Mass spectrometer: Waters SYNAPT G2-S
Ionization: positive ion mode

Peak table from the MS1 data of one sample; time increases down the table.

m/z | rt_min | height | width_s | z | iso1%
411.757 | 0.24 | 3.6e2 | 23 | - | -
171.150 | 0.56 | 1.9e3 | 20 | - | -
158.093 | 0.77 | 1.9e3 | 24 | - | -
129.066 | 0.77 | 1.9e3 | 17 | - | -
155.082 | 0.77 | 1.8e3 | 20 | - | -
114.092 | 0.77 | 1.7e3 | 24 | - | -
157.061 | 0.77 | 1.7e3 | 17 | - | -
187.072 | 0.77 | 1.5e3 | 20 | - | -
111.056 | 0.77 | 1.2e3 | 17 | - | -
187.108 | 0.85 | 1.7e3 | 20 | - | -
147.077 | 0.85 | 1.3e3 | 33 | - | -
205.068 | 0.85 | 8.0e2 | 32 | - | -
305.114 | 0.91 | 2.1e3 | 15 | - | -
353.084 | 0.91 | 2.0e3 | 15 | - | -
198.038 | 0.91 | 1.1e3 | 17 | - | -
261.988 | 0.91 | 6.6e2 | 25 | - | -
138.067 | 0.91 | 5.7e2 | 49 | - | -
198.062 | 0.99 | 1.8e3 | 15 | - | -
287.100 | 0.99 | 1.2e3 | 40 | - | -
229.032 | 0.99 | 1.2e3 | 37 | - | -
199.021 | 1.05 | 2.0e3 | 24 | - | -
230.139 | 1.05 | 1.7e3 | 15 | - | -
197.006 | 1.05 | 1.6e3 | 25 | - | -
263.110 | 1.05 | 1.4e3 | 17 | - | -
162.055 | 1.05 | 1.2e3 | 12 | - | -
177.066 | 1.05 | 1.1e3 | 24 | - | -
226.107 | 1.05 | 1.1e3 | 24 | - | -
148.062 | 1.05 | 8.6e2 | 24 | - | -
184.097 | 1.11 | 1.9e3 | 28 | - | -
275.124 | 1.11 | 1.9e3 | 17 | - | -
227.139 | 1.11 | 1.8e3 | 15 | - | -
172.097 | 1.11 | 1.4e3 | 29 | - | -
128.046 | 1.11 | 9.3e2 | 37 | - | -
260.075 | 1.11 | 8.9e2 | 41 | - | -
241.068 | 1.11 | 7.5e2 | 24 | - | -
401.068 | 1.11 | 7.1e2 | 24 | - | -
297.055 | 1.11 | 6.0e2 | 33 | - | -
245.063 | 1.11 | 5.6e2 | 17 | - | -
309.081 | 1.11 | 4.9e2 | 25 | - | -
163.087 | 1.19 | 2.0e3 | 20 | - | -
123.068 | 1.19 | 1.7e3 | 15 | - | -
125.060 | 1.19 | 1.4e3 | 28 | - | -
366.177 | 1.19 | 1.2e3 | 28 | - | -
128.071 | 1.19 | 1.1e3 | 52 | - | -
375.187 | 1.19 | 9.8e2 | 20 | - | -
380.190 | 1.19 | 9.6e2 | 28 | - | -
215.089 | 1.19 | 9.3e2 | 32 | - | -
506.584 | 1.19 | 8.2e2 | 17 | - | -
121.065 | 1.24 | 2.0e3 | 20 | - | -
260.196 | 1.24 | 1.7e3 | 24 | - | -
301.054 | 1.24 | 1.7e3 | 13 | - | -
164.107 | 1.24 | 1.4e3 | 20 | - | -
286.090 | 1.24 | 1.1e3 | 25 | - | -
194.118 | 1.24 | 8.5e2 | 17 | - | -
136.932 | 1.32 | 2.1e3 | 37 | - | -
288.121 | 1.32 | 1.9e3 | 28 | - | -
156.138 | 1.32 | 1.9e3 | 17 | - | -
274.165 | 1.32 | 1.2e3 | 17 | - | -
344.925 | 1.32 | 1.1e3 | 20 | - | -
174.055 | 1.32 | 9.4e2 | 20 | - | -
215.053 | 1.32 | 7.0e2 | 45 | - | -
344.673 | 1.38 | 1.5e3 | 17 | - | -
311.074 | 1.38 | 1.4e3 | 20 | - | -
226.155 | 1.38 | 1.4e3 | 25 | - | -
281.150 | 1.38 | 1.3e3 | 20 | - | -
185.995 | 1.38 | 1.2e3 | 17 | - | -
283.126 | 1.38 | 5.6e2 | 21 | - | -
244.061 | 1.46 | 2.1e3 | 24 | - | -
137.988 | 1.46 | 1.1e3 | 32 | - | -
134.060 | 1.46 | 9.5e2 | 20 | - | -
200.128 | 1.52 | 9.9e2 | 49 | - | -
229.068 | 1.58 | 1.3e3 | 17 | - | -
183.101 | 2.16 | 1.9e3 | 52 | - | -
425.141 | 2.37 | 1.9e3 | 56 | - | -
306.136 | 2.37 | 1.4e3 | 23 | - | -
170.094 | 2.45 | 1.9e3 | 56 | - | -
268.117 | 2.45 | 1.8e3 | 35 | - | -
165.091 | 2.66 | 1.9e3 | 64 | - | -
137.096 | 2.66 | 1.6e3 | 73 | - | -
273.959 | 2.72 | 2.0e3 | 17 | - | -
194.002 | 2.72 | 1.6e3 | 17 | - | -
177.091 | 2.72 | 1.1e3 | 21 | - | -
170.060 | 2.80 | 1.5e3 | 17 | - | -
279.092 | 2.86 | 1.6e3 | 76 | - | -
189.127 | 2.86 | 9.4e2 | 38 | - | -
217.086 | 3.01 | 2.0e3 | 46 | - | -
421.109 | 3.01 | 1.1e3 | 26 | - | -
348.146 | 3.15 | 1.8e3 | 24 | - | -
306.135 | 3.15 | 1.7e3 | 26 | - | -
736.372 | 3.15 | 1.6e3 | 22 | - | -
257.082 | 3.15 | 8.7e2 | 42 | - | -
337.162 | 3.21 | 2.1e3 | 38 | - | -
409.146 | 3.21 | 1.9e3 | 46 | - | -
371.131 | 3.21 | 1.3e3 | 43 | - | -
147.117 | 3.21 | 1.1e3 | 50 | - | -
289.105 | 3.29 | 2.0e3 | 42 | - | -
279.121 | 3.29 | 1.5e3 | 38 | - | -
275.090 | 3.29 | 1.2e3 | 83 | - | -
219.064 | 3.35 | 1.0e3 | 47 | - | -
221.154 | 3.35 | 9.0e2 | 21 | - | -
178.086 | 3.44 | 1.9e3 | 21 | - | -
282.130 | 3.44 | 1.1e3 | 29 | - | -
117.070 | 3.50 | 1.9e3 | 109 | - | -
217.122 | 3.50 | 1.2e3 | 54 | - | -
321.167 | 3.56 | 2.0e3 | 21 | - | -
401.141 | 3.56 | 1.5e3 | 21 | - | -
229.140 | 3.56 | 1.1e3 | 26 | - | -
359.123 | 3.70 | 1.8e3 | 22 | - | -
507.240 | 3.70 | 1.7e3 | 17 | - | -
471.217 | 3.70 | 1.4e3 | 33 | - | -
273.111 | 3.78 | 1.9e3 | 33 | - | -
561.302 | 3.78 | 1.4e3 | 25 | - | -
165.055 | 3.78 | 1.3e3 | 29 | - | -
161.096 | 3.78 | 1.3e3 | 58 | - | -
423.129 | 3.84 | 1.8e3 | 41 | - | -
501.258 | 3.84 | 1.4e3 | 16 | - | -
355.172 | 3.84 | 1.2e3 | 58 | - | -
279.158 | 3.84 | 7.8e2 | 112 | - | -
455.189 | 3.92 | 8.1e2 | 63 | - | -
399.162 | 3.98 | 1.8e3 | 41 | - | -
140.069 | 3.98 | 1.8e3 | 132 | - | -
195.100 | 3.98 | 1.0e3 | 33 | - | -
263.082 | 4.04 | 1.9e3 | 33 | - | -
231.100 | 4.04 | 1.6e3 | 128 | - | -
219.138 | 4.04 | 1.4e3 | 41 | - | -
237.110 | 4.04 | 1.1e3 | 75 | - | -
121.102 | 4.04 | 9.1e2 | 58 | - | -
141.984 | 4.04 | 8.0e2 | 115 | - | -
217.084 | 4.04 | 6.7e2 | 38 | - | -
167.107 | 4.04 | 6.2e2 | 24 | - | -
177.091 | 4.12 | 2.0e3 | 21 | - | -
301.075 | 4.12 | 1.7e3 | 21 | - | -
523.253 | 4.18 | 1.6e3 | 25 | - | -
287.089 | 4.18 | 1.6e3 | 29 | - | -
653.347 | 4.18 | 1.3e3 | 24 | - | -
414.269 | 4.18 | 8.3e2 | 136 | - | -
221.154 | 4.18 | 7.4e2 | 25 | - | -
523.270 | 4.26 | 1.8e3 | 34 | 2 | 50
229.155 | 4.32 | 1.1e3 | 37 | - | -
469.203 | 4.32 | 1.1e3 | 29 | - | -
263.090 | 4.32 | 9.7e2 | 66 | - | -
149.133 | 4.41 | 2.0e3 | 17 | - | -
229.086 | 4.41 | 1.9e3 | 21 | - | -
451.154 | 4.41 | 1.7e3 | 12 | - | -
736.034 | 4.41 | 1.4e3 | 16 | - | -
460.103 | 4.41 | 1.1e3 | 17 | - | -
453.209 | 4.47 | 1.4e3 | 46 | - | -
195.138 | 4.47 | 1.2e3 | 25 | - | -
231.137 | 4.53 | 1.6e3 | 29 | - | -
301.072 | 4.53 | 1.5e3 | 12 | - | -
596.723 | 4.53 | 1.1e3 | 24 | - | -
339.178 | 4.53 | 5.3e2 | 74 | - | -
517.699 | 4.61 | 2.1e3 | 17 | - | -
646.367 | 4.61 | 2.0e3 | 25 | - | -
517.295 | 4.61 | 1.7e3 | 20 | - | -
297.166 | 4.67 | 1.9e3 | 46 | - | -
308.152 | 4.67 | 1.8e3 | 17 | - | -
151.112 | 4.67 | 1.5e3 | 24 | - | -
128.063 | 4.67 | 1.4e3 | 20 | - | -
133.065 | 4.67 | 1.3e3 | 20 | - | -
143.086 | 4.67 | 1.3e3 | 46 | - | -
185.132 | 4.67 | 1.2e3 | 29 | - | -
217.122 | 4.67 | 1.0e3 | 53 | - | -
141.071 | 4.67 | 9.8e2 | 41 | - | -
109.102 | 4.67 | 9.7e2 | 49 | - | -
173.132 | 4.67 | 5.0e2 | 20 | - | -
567.274 | 4.75 | 1.9e3 | 24 | - | -
673.865 | 4.75 | 1.5e3 | 17 | - | -
399.160 | 4.80 | 1.3e3 | 20 | - | -
245.117 | 4.80 | 5.3e2 | 32 | - | -
117.960 | 4.80 | 3.8e2 | 52 | - | -
203.141 | 4.89 | 1.6e3 | 29 | - | -
112.956 | 4.89 | 1.4e3 | 78 | - | -
171.149 | 4.89 | 7.9e2 | 69 | - | -
136.932 | 4.89 | 7.4e2 | 120 | - | -
209.928 | 4.89 | 5.2e2 | 52 | - | -
101.941 | 4.89 | 3.3e2 | 32 | - | -
307.116 | 4.94 | 1.3e3 | 29 | - | -
151.923 | 4.94 | 1.1e3 | 81 | - | -
250.900 | 4.94 | 8.5e2 | 81 | - | -
504.312 | 4.94 | 8.0e2 | 15 | - | -
137.060 | 4.94 | 6.2e2 | 57 | - | -
203.069 | 5.00 | 2.0e3 | 17 | - | -
173.096 | 5.00 | 1.8e3 | 37 | - | -
411.162 | 5.00 | 1.8e3 | 20 | - | -
163.112 | 5.00 | 1.6e3 | 29 | - | -
287.100 | 5.00 | 1.4e3 | 52 | - | -
371.202 | 5.00 | 7.6e2 | 37 | - | -
207.110 | 5.00 | 4.5e2 | 37 | - | -
159.957 | 5.08 | 1.1e3 | 112 | - | -
239.059 | 5.14 | 1.9e3 | 52 | - | -
245.077 | 5.14 | 1.7e3 | 44 | - | -
218.928 | 5.14 | 1.3e3 | 107 | - | -
263.127 | 5.14 | 8.4e2 | 25 | - | -
411.235 | 5.14 | 8.1e2 | 17 | - | -
191.940 | 5.22 | 1.7e3 | 37 | - | -
208.944 | 5.22 | 1.3e3 | 124 | - | -
245.894 | 5.22 | 1.3e3 | 73 | - | -
130.967 | 5.22 | 1.2e3 | 140 | - | -
100.957 | 5.22 | 9.4e2 | 136 | - | -
117.935 | 5.22 | 9.4e2 | 120 | - | -
192.948 | 5.22 | 8.9e2 | 69 | - | -
125.987 | 5.22 | 8.6e2 | 69 | - | -
179.918 | 5.22 | 4.0e2 | 17 | - | -
167.917 | 5.28 | 1.4e3 | 73 | - | -
236.939 | 5.28 | 9.7e2 | 78 | - | -
158.961 | 5.28 | 9.1e2 | 78 | - | -
181.933 | 5.28 | 8.8e2 | 61 | - | -
214.918 | 5.28 | 4.0e2 | 32 | - | -
295.053 | 5.36 | 1.4e3 | 17 | - | -
425.140 | 5.36 | 1.2e3 | 15 | - | -
142.967 | 5.36 | 8.1e2 | 78 | - | -
229.140 | 5.36 | 7.9e2 | 66 | - | -
744.335 | 5.36 | 6.6e2 | 15 | - | -
254.022 | 5.42 | 1.4e3 | 29 | - | -
115.965 | 5.42 | 1.3e3 | 78 | - | -
141.959 | 5.42 | 9.2e2 | 86 | - | -
217.104 | 5.42 | 3.4e2 | 29 | - | -
159.118 | 5.56 | 1.6e3 | 20 | - | -
139.988 | 5.56 | 1.6e3 | 170 | - | -
669.360 | 5.70 | 1.8e3 | 17 | - | -
486.233 | 5.76 | 1.8e3 | 22 | - | -
215.140 | 5.85 | 1.9e3 | 30 | - | -
132.103 | 5.85 | 1.9e3 | 47 | - | -
606.328 | 5.85 | 1.8e3 | 50 | - | -
770.400 | 5.85 | 1.6e3 | 25 | - | -
828.408 | 5.91 | 2.1e3 | 30 | - | -
757.387 | 5.91 | 1.6e3 | 30 | - | -
776.376 | 5.91 | 1.5e3 | 33 | - | -
130.051 | 6.34 | 2.1e3 | 59 | - | -
129.069 | 6.34 | 2.1e3 | 54 | - | -
213.163 | 6.34 | 1.8e3 | 67 | - | -
381.188 | 6.40 | 1.6e3 | 55 | - | -
263.127 | 6.40 | 1.3e3 | 21 | - | -
344.187 | 6.47 | 2.0e3 | 47 | - | -
774.764 | 6.47 | 1.9e3 | 25 | - | -
325.162 | 6.47 | 1.7e3 | 16 | - | -
301.141 | 6.47 | 1.4e3 | 21 | - | -
177.128 | 6.55 | 2.1e3 | 59 | - | -
723.310 | 6.55 | 1.0e3 | 37 | - | -
161.096 | 6.61 | 1.8e3 | 76 | - | -
191.143 | 6.61 | 1.5e3 | 50 | - | -
409.219 | 6.69 | 1.7e3 | 56 | - | -
259.169 | 6.69 | 1.4e3 | 50 | - | -
173.132 | 6.75 | 2.0e3 | 92 | - | -
335.182 | 6.75 | 1.8e3 | 34 | - | -
299.237 | 6.84 | 1.8e3 | 38 | - | -
545.344 | 6.84 | 1.5e3 | 29 | - | -
363.178 | 6.84 | 1.5e3 | 38 | - | -
189.127 | 6.84 | 1.4e3 | 26 | - | -
279.093 | 6.84 | 1.4e3 | 24 | - | -
337.198 | 6.84 | 1.4e3 | 50 | - | -
345.166 | 6.84 | 1.2e3 | 38 | - | -
379.209 | 6.84 | 1.1e3 | 38 | - | -
347.183 | 6.90 | 2.1e3 | 55 | - | -
365.193 | 6.90 | 1.9e3 | 50 | - | -
547.358 | 6.90 | 1.6e3 | 29 | - | -
311.183 | 6.90 | 1.5e3 | 38 | - | -
381.261 | 6.90 | 1.5e3 | 21 | - | -
363.214 | 6.90 | 1.1e3 | 49 | - | -
321.203 | 6.96 | 1.3e3 | 41 | - | -
137.061 | 7.04 | 1.9e3 | 21 | - | -
403.245 | 7.04 | 1.9e3 | 24 | - | -
265.141 | 7.04 | 1.7e3 | 62 | - | -
207.138 | 7.04 | 1.5e3 | 38 | - | -
271.169 | 7.10 | 2.1e3 | 20 | - | -
331.151 | 7.10 | 1.3e3 | 29 | - | -
252.159 | 7.10 | 1.0e3 | 20 | - | -
259.205 | 7.10 | 6.2e2 | 45 | - | -
315.195 | 7.18 | 1.4e3 | 20 | - | -
185.133 | 7.24 | 1.8e3 | 71 | - | -
140.069 | 7.24 | 1.7e3 | 122 | - | -
177.164 | 7.24 | 1.5e3 | 50 | - | -
283.129 | 7.24 | 1.5e3 | 20 | - | -
365.265 | 7.24 | 1.2e3 | 45 | - | -
323.218 | 7.24 | 1.1e3 | 29 | - | -
301.142 | 7.24 | 8.6e2 | 17 | - | -
211.132 | 7.24 | 8.2e2 | 25 | - | -
144.993 | 7.24 | 7.3e2 | 24 | - | -
259.128 | 7.32 | 1.8e3 | 20 | - | -
315.157 | 7.32 | 8.1e2 | 33 | - | -
285.145 | 7.38 | 2.0e3 | 42 | - | -
207.102 | 7.38 | 1.9e3 | 29 | - | -
319.226 | 7.38 | 1.2e3 | 54 | - | -
332.188 | 7.44 | 1.6e3 | 29 | - | -
151.112 | 7.44 | 4.4e2 | 28 | - | -
399.326 | 7.52 | 1.7e3 | 25 | - | -
299.123 | 7.52 | 1.5e3 | 12 | - | -
391.240 | 7.52 | 1.2e3 | 20 | - | -
149.023 | 7.52 | 8.0e2 | 17 | - | -
348.222 | 7.52 | 5.1e2 | 37 | - | -
351.251 | 7.58 | 7.7e2 | 45 | - | -
331.224 | 7.58 | 6.8e2 | 35 | - | -
277.216 | 7.66 | 1.9e3 | 17 | - | -
355.187 | 7.66 | 1.5e3 | 21 | - | -
362.267 | 7.66 | 1.4e3 | 33 | - | -
303.193 | 7.66 | 1.4e3 | 37 | - | -
339.214 | 7.66 | 1.2e3 | 28 | - | -
389.230 | 7.66 | 1.1e3 | 21 | - | -
243.210 | 7.66 | 1.1e3 | 37 | - | -
360.250 | 7.66 | 8.4e2 | 20 | - | -
321.240 | 7.66 | 7.2e2 | 28 | - | -
323.256 | 7.66 | 7.1e2 | 33 | - | -
305.210 | 7.66 | 6.9e2 | 40 | - | -
257.113 | 7.66 | 4.5e2 | 32 | - | -
117.070 | 7.72 | 1.2e3 | 17 | - | -
377.264 | 7.72 | 1.0e3 | 24 | - | -
268.264 | 7.72 | 7.4e2 | 32 | - | -
391.284 | 7.79 | 1.7e3 | 24 | - | -
263.200 | 7.79 | 1.1e3 | 25 | - | -
333.241 | 7.79 | 5.2e2 | 57 | - | -
115.965 | 7.91 | 1.8e3 | 147 | - | -
143.982 | 7.91 | 3.9e2 | 56 | - | -
141.984 | 7.99 | 1.6e3 | 151 | - | -
279.231 | 7.99 | 1.5e3 | 13 | - | -
329.208 | 7.99 | 8.8e2 | 20 | - | -
282.223 | 7.99 | 6.1e2 | 90 | - | -
291.193 | 7.99 | 5.5e2 | 65 | - | -
112.967 | 7.99 | 3.3e2 | 65 | - | -
261.221 | 7.99 | 3.3e2 | 40 | - | -
345.203 | 8.05 | 1.5e3 | 65 | - | -
295.187 | 8.05 | 7.6e2 | 40 | - | -
245.152 | 8.05 | 6.7e2 | 20 | - | -
184.888 | 8.05 | 4.1e2 | 45 | - | -
355.262 | 8.13 | 2.1e3 | 16 | - | -
259.164 | 8.13 | 5.0e2 | 25 | - | -
195.088 | 8.18 | 2.4e2 | 41 | - | -
153.067 | 8.18 | 2.3e2 | 48 | - | -
361.233 | 8.26 | 1.9e3 | 20 | - | -
325.198 | 8.26 | 6.9e2 | 23 | - | -
157.085 | 8.26 | 3.5e2 | 56 | - | -
221.164 | 8.26 | 2.9e2 | 16 | - | -
249.184 | 8.32 | 2.0e3 | 16 | - | -
494.323 | 8.32 | 9.6e2 | 20 | - | -
117.960 | 8.32 | 8.9e2 | 122 | - | -
436.346 | 8.32 | 7.0e2 | 20 | - | -
220.113 | 8.32 | 5.3e2 | 60 | - | -
100.511 | 8.32 | 5.2e2 | 113 | - | -
331.099 | 8.32 | 4.3e2 | 32 | - | -
311.253 | 8.32 | 3.0e2 | 23 | - | -
385.178 | 8.38 | 1.8e3 | 28 | 1 | 22
343.223 | 8.38 | 7.3e2 | 25 | - | -
315.191 | 8.38 | 5.5e2 | 48 | - | -
165.991 | 8.38 | 5.5e2 | 73 | - | -
327.216 | 8.38 | 3.6e2 | 36 | - | -
344.078 | 8.38 | 3.1e2 | 28 | - | -
133.064 | 8.46 | 1.4e3 | 121 | - | -
174.090 | 8.46 | 5.6e2 | 53 | - | -
140.994 | 8.46 | 4.4e2 | 76 | - | -
142.987 | 8.46 | 2.2e2 | 43 | - | -
263.198 | 8.52 | 1.6e3 | 16 | - | -
185.116 | 8.52 | 4.8e2 | 65 | - | -
365.229 | 8.52 | 4.7e2 | 40 | - | -
333.148 | 8.52 | 4.5e2 | 40 | - | -
132.056 | 8.52 | 3.4e2 | 48 | - | -
401.151 | 8.52 | 3.3e2 | 35 | - | -
307.225 | 8.59 | 1.1e3 | 20 | - | -
430.388 | 8.65 | 1.6e3 | 15 | - | -
105.034 | 8.65 | 1.2e3 | 25 | - | -
351.193 | 8.65 | 8.6e2 | 25 | - | -
143.960 | 8.65 | 4.4e2 | 125 | - | -
152.021 | 8.65 | 2.7e2 | 25 | - | -
269.208 | 8.73 | 1.5e3 | 33 | - | -
395.240 | 8.73 | 1.5e3 | 20 | - | -
279.193 | 8.73 | 1.2e3 | 32 | - | -
315.181 | 8.73 | 8.2e2 | 25 | - | -
383.184 | 8.73 | 6.7e2 | 15 | - | -
277.214 | 8.79 | 1.6e3 | 23 | - | -
124.965 | 8.79 | 1.5e3 | 101 | - | -
126.960 | 8.79 | 7.0e2 | 85 | - | -
219.176 | 8.79 | 4.9e2 | 33 | - | -
319.223 | 8.79 | 4.4e2 | 61 | - | -
349.273 | 8.85 | 3.7e2 | 32 | - | -
551.326 | 8.93 | 2.0e3 | 15 | - | -
349.234 | 8.93 | 7.0e2 | 28 | - | -
167.055 | 8.99 | 3.0e2 | 53 | - | -
291.229 | 9.07 | 1.6e3 | 17 | - | -
504.322 | 9.07 | 3.9e2 | 25 | - | -
550.431 | 9.12 | 1.6e3 | 28 | - | -
363.250 | 9.12 | 1.4e3 | 20 | - | -
311.127 | 9.12 | 4.0e2 | 88 | - | -
379.222 | 9.12 | 3.3e2 | 32 | - | -
321.240 | 9.20 | 1.0e3 | 20 | - | -
311.218 | 9.20 | 5.3e2 | 40 | - | -
247.165 | 9.20 | 3.3e2 | 28 | - | -
447.228 | 9.20 | 3.2e2 | 57 | - | -
399.213 | 9.26 | 1.5e3 | 20 | 1 | 33
343.222 | 9.26 | 7.9e2 | 33 | - | -
164.929 | 9.26 | 3.5e2 | 25 | - | -
371.163 | 9.26 | 3.0e2 | 48 | - | -
473.344 | 9.32 | 1.4e3 | 24 | - | -
357.238 | 9.32 | 4.4e2 | 65 | - | -
385.174 | 9.40 | 7.0e2 | 41 | - | -
535.323 | 9.40 | 5.2e2 | 25 | - | -
284.817 | 9.40 | 4.5e2 | 25 | - | -
242.847 | 9.40 | 4.2e2 | 77 | - | -
236.999 | 9.40 | 3.8e2 | 57 | - | -
449.199 | 9.40 | 3.8e2 | 28 | - | -
398.242 | 9.40 | 3.7e2 | 33 | - | -
283.264 | 9.40 | 3.6e2 | 28 | - | -
